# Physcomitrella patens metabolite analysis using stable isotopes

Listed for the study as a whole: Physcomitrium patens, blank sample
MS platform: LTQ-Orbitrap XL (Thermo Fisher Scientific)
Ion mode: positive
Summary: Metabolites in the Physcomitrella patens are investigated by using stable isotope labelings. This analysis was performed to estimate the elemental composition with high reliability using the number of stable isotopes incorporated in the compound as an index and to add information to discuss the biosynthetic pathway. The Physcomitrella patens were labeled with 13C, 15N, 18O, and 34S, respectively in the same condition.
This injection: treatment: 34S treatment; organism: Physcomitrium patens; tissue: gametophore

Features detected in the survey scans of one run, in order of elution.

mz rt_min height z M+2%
361.240 23.02 1.3e5 - -
360.240 23.05 3.1e5 1 -
392.218 23.08 2.5e5 1 -
436.212 23.08 1.6e5 - -
535.275 23.10 6.1e5 1 -
184.189 23.10 3.8e5 - -
438.207 23.10 1.8e5 - -
804.387 23.10 1.6e5 1 -
1043.435 23.10 1.2e5 1 30
357.155 23.13 5.9e5 1 -
468.208 23.13 2.9e5 - -
127.112 23.13 2.7e5 - -
815.355 23.13 2.6e5 1 -
788.363 23.13 2.4e5 1 -
275.201 23.13 2.2e5 - -
752.370 23.13 2.0e5 1 -
146.126 23.13 1.4e5 - -
576.302 23.13 1.3e5 - -
453.208 23.13 1.3e5 - -
109.101 23.13 1.3e5 - -
541.265 23.16 7.1e5 1 -
523.254 23.16 4.2e5 1 -
825.339 23.16 1.9e5 1 -
183.176 23.16 1.7e5 - -
441.197 23.16 1.4e5 - -
183.189 23.19 6.4e5 1 -
183.181 23.19 5.2e5 - -
183.181 23.19 4.8e5 - -
861.361 23.19 1.5e5 - -
469.192 23.22 7.9e5 1 -
428.360 23.22 6.8e5 1 -
787.361 23.22 5.5e5 - -
451.181 23.22 3.4e5 1 -
101.107 23.22 3.0e5 - -
486.218 23.24 6.2e5 1 -
473.202 23.24 4.2e5 1 -
225.149 23.24 3.7e5 - -
183.192 23.24 2.9e5 - -
183.178 23.24 2.8e5 - -
207.138 23.24 2.3e5 - -
504.317 23.24 2.0e5 1 -
189.127 23.24 1.9e5 - -
422.671 23.24 1.7e5 2 -
844.334 23.24 1.4e5 1 102
863.376 23.24 1.3e5 - -
423.668 23.24 1.2e5 - -
789.376 23.27 8.5e5 1 -
231.050 23.27 6.3e5 1 -
412.218 23.27 3.7e5 1 -
609.256 23.27 2.7e5 1 -
417.176 23.27 2.5e5 - -
129.127 23.27 1.7e5 - -
183.194 23.27 1.5e5 - -
183.173 23.27 1.2e5 - -
1120.059 23.30 8.6e5 - -
249.061 23.30 5.8e5 1 -
183.182 23.30 3.1e5 - -
827.355 23.30 2.2e5 1 -
404.182 23.34 7.9e5 1 -
1119.859 23.34 7.8e5 1 -
321.217 23.34 7.6e5 1 -
1119.459 23.34 7.5e5 1 -
1119.260 23.34 6.9e5 1 17
1194.897 23.34 6.2e5 1 -
1195.296 23.34 6.2e5 1 24
1115.062 23.34 6.1e5 - -
433.171 23.34 6.1e5 1 -
1195.497 23.34 5.9e5 1 19
1195.097 23.34 5.6e5 1 25
1195.696 23.34 5.1e5 1 22
143.118 23.34 4.1e5 - -
1194.698 23.34 3.9e5 - -
1114.863 23.34 3.4e5 - -
1394.575 23.34 3.0e5 2 -
1194.497 23.34 2.9e5 - -
1203.292 23.34 2.4e5 - -
1194.298 23.34 2.3e5 - -
397.149 23.34 2.2e5 1 -
1203.493 23.34 2.2e5 - -
1394.325 23.34 2.2e5 2 -
1202.894 23.34 2.0e5 1 -
1199.695 23.34 1.6e5 1 92
1184.089 23.34 1.5e5 - -
384.202 23.34 1.3e5 - -
450.197 23.37 2.9e5 1 -
653.246 23.37 2.6e5 1 -
1114.662 23.37 2.1e5 - -
1201.495 23.37 1.9e5 1 -
1200.895 23.37 1.7e5 1 -
1202.294 23.37 1.6e5 - -
127.112 23.40 3.3e5 - -
1105.651 23.40 2.0e5 1 -
1105.251 23.40 1.9e5 1 -
1121.058 23.40 1.8e5 - -
585.256 23.40 1.6e5 - -
1105.052 23.40 1.5e5 - -
1102.852 23.43 7.9e5 1 12
1102.053 23.43 6.8e5 1 12
635.289 23.43 6.5e5 - -
617.261 23.43 5.2e5 1 -
635.245 23.43 5.0e5 1 81
455.191 23.43 4.9e5 - -
492.317 23.43 3.2e5 - -
635.316 23.43 2.7e5 1 -
635.224 23.43 2.3e5 1 -
636.258 23.43 2.2e5 - -
1105.851 23.43 2.1e5 - -
1106.051 23.43 1.8e5 - -
636.304 23.43 1.7e5 - -
1112.459 23.43 1.4e5 1 -
515.249 23.43 1.3e5 - -
1102.653 23.46 8.3e5 - -
1102.453 23.46 8.0e5 1 8
1269.536 23.46 6.9e5 1 32
1101.853 23.46 6.7e5 - -
1107.467 23.46 5.7e5 1 -
1101.653 23.46 5.3e5 - -
1101.254 23.46 3.8e5 - -
1101.454 23.46 3.5e5 - -
1029.457 23.46 2.6e5 1 -
649.250 23.46 2.4e5 1 -
1027.440 23.46 2.1e5 1 -
1193.540 23.46 1.9e5 - -
1067.435 23.46 1.9e5 1 -
325.103 23.46 1.8e5 - -
1105.452 23.46 1.8e5 1 -
1198.498 23.46 1.5e5 - -
1100.854 23.46 1.4e5 - -
636.311 23.46 1.3e5 - -
1043.472 23.48 8.3e5 1 19
457.207 23.48 7.2e5 1 -
722.303 23.48 4.7e5 1 -
635.234 23.48 3.3e5 1 -
1057.451 23.48 2.2e5 1 -
635.322 23.48 1.9e5 1 -
803.398 23.48 1.8e5 - -
309.134 23.48 1.7e5 2 -
402.202 23.48 1.3e5 - -
182.195 23.51 2.2e5 - -
426.369 23.53 6.3e5 1 -
441.197 23.53 4.3e5 1 -
623.271 23.53 2.6e5 1 -
577.266 23.53 1.5e5 - -
405.176 23.56 7.6e5 1 -
182.187 23.56 3.4e5 - -
423.186 23.56 2.9e5 1 -
440.213 23.56 2.8e5 1 -
326.137 23.56 2.6e5 2 -
182.199 23.56 1.9e5 - -
182.181 23.56 1.5e5 - -
387.165 23.56 1.5e5 - -
775.366 23.56 1.3e5 1 -
434.196 23.59 5.5e5 - -
436.192 23.59 5.1e5 - -
182.194 23.59 4.3e5 - -
494.209 23.59 1.7e5 - -
448.254 23.59 1.6e5 - -
759.329 23.59 1.4e5 - -
1183.689 23.59 1.3e5 - -
1183.890 23.59 1.2e5 - -
354.176 23.61 9.2e5 1 -
319.139 23.61 7.5e5 1 -
231.050 23.61 6.7e5 1 -
431.155 23.61 4.5e5 1 -
673.292 23.61 3.6e5 1 -
486.211 23.61 3.4e5 2 -
301.128 23.61 2.8e5 - -
971.414 23.61 2.2e5 1 -
353.316 23.61 2.0e5 1 -
585.203 23.61 1.6e5 - -
745.349 23.61 1.5e5 - -
690.318 23.61 1.3e5 - -
535.275 23.64 6.9e5 1 -
475.218 23.64 5.5e5 1 -
553.286 23.64 4.7e5 1 -
449.166 23.64 3.2e5 1 -
492.244 23.64 3.0e5 - -
466.192 23.64 2.9e5 1 -
173.117 23.64 2.1e5 - -
127.039 23.64 2.1e5 - -
201.112 23.64 1.6e5 - -
323.206 23.66 1.7e5 - -
1211.501 23.66 1.7e5 - -
826.371 23.66 1.3e5 - -
437.181 23.69 6.9e5 1 -
179.143 23.69 6.5e5 1 -
945.397 23.69 2.8e5 1 -
518.260 23.69 2.4e5 1 -
962.423 23.69 2.3e5 1 -
341.207 23.69 1.8e5 - -
1123.462 23.69 1.7e5 1 -
568.148 23.69 1.4e5 - -
315.159 23.69 1.3e5 - -
374.208 23.69 1.3e5 - -
533.235 23.69 1.2e5 - -
881.402 23.72 7.8e5 1 15
217.191 23.72 4.2e5 - -
163.133 23.72 3.2e5 - -
548.234 23.72 2.8e5 - -
644.328 23.72 2.6e5 1 -
